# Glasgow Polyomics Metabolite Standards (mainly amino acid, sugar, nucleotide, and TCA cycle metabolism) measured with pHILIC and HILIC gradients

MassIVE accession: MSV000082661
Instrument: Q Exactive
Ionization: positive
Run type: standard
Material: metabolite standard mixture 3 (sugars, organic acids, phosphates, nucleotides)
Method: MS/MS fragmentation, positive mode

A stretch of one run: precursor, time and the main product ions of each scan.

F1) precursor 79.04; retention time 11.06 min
over 15% | 63.9979 61.0109
up to 15% | 62.0187

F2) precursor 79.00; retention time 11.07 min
over 15% | 63.9979 61.0109
up to 15% | 62.0187

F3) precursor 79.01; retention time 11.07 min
over 15% | 63.9979 61.0109
up to 15% | 62.0187

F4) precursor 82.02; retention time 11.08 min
over 15% | 82.0204 65.9937 66.9970 64.0100
up to 15% | 65.0178 64.9858

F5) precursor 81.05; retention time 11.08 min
over 15% | 65.9937 63.0067
up to 15% | 64.0145 81.0528

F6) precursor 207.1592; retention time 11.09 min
over 15% | 89.0597 57.0702 55.0546 101.0962
up to 15% | 107.0703 83.0855 133.0860 53.0025 73.0648

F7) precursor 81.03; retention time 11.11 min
over 15% | 65.9937 63.0067
up to 15% | 64.0145

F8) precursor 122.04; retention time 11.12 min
over 15% | 81.0171 65.9937
up to 15% | 63.0067 56.9652

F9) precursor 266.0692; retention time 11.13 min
over 15% | 102.9849 58.9953 86.0059 177.0217 74.9900 202.0171 114.0009 132.0115 120.9955 138.0009 184.0064 85.0107 174.0221 86.9899

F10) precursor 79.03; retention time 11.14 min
over 15% | 63.9979 61.0109
up to 15% | 62.0187

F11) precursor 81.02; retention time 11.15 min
over 15% | 65.9937 81.0170 63.0067
up to 15% | 64.0145

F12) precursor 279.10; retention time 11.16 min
over 15% | 84.0445 58.9953 76.0216 149.0235 56.0499 133.0318 150.0585
up to 15% | 86.9900 65.0388 57.0703 142.0323 130.0500 121.0285 105.0006

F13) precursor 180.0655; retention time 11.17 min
over 15% | 105.0336 53.0390
up to 15% | 95.0492 51.0233

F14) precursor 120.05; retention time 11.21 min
over 15% | 79.0212 63.9979
up to 15% | 61.0109 62.0187

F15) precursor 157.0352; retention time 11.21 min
over 15% | 79.0212 81.0170 63.9979 65.9937
up to 15% | 61.0109 63.0067

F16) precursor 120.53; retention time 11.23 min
over 15% | 79.0212 63.9979
up to 15% | 61.0109 80.0245

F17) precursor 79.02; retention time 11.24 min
over 15% | 63.9980 79.0212 61.0109
up to 15% | 62.0187

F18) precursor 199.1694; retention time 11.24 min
over 15% | 69.0700 111.1169 55.0546
up to 15% | 53.0026

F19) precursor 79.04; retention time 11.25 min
over 15% | 63.9979 61.0109
up to 15% | 62.0187

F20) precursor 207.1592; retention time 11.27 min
over 15% | 89.0597 57.0702 55.0546
up to 15% | 101.0962 53.0026 133.0861 107.0702 73.0648

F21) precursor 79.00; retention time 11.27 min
over 15% | 63.9979 61.0109
up to 15% | 62.0187

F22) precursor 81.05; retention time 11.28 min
over 15% | 65.9937 63.0066
up to 15% | 64.0145 81.0528

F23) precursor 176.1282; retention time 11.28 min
over 15% | 74.0601 120.0656 56.0498 57.0702
up to 15% | 102.0549 130.0651 74.0236

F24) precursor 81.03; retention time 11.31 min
over 15% | 65.9937 63.0067
up to 15% | 64.0145

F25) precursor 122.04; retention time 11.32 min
over 15% | 81.0170 65.9937
up to 15% | 63.0067 56.9651

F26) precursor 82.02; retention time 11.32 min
over 15% | 82.0204 65.9937 66.9970 64.0100
up to 15% | 65.0178

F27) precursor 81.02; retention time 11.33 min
over 15% | 65.9937 81.0171 63.0067
up to 15% | 64.0145 64.9859

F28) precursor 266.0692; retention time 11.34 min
over 15% | 102.9849 58.9953 86.0059 74.9900 177.0217 202.0174 132.0114 85.0107 120.9955 114.0009 138.0010 86.9899
up to 15% | 149.0270 184.0065

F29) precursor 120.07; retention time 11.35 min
over 15% | 79.0212 63.9979
up to 15% | 61.0109

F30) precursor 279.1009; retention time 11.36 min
over 15% | 84.0444 58.9953 76.0216 149.0234 56.0498 150.0584 133.0318
up to 15% | 86.9899 130.0499 142.0321 65.0387 57.0702 121.0284 105.0006
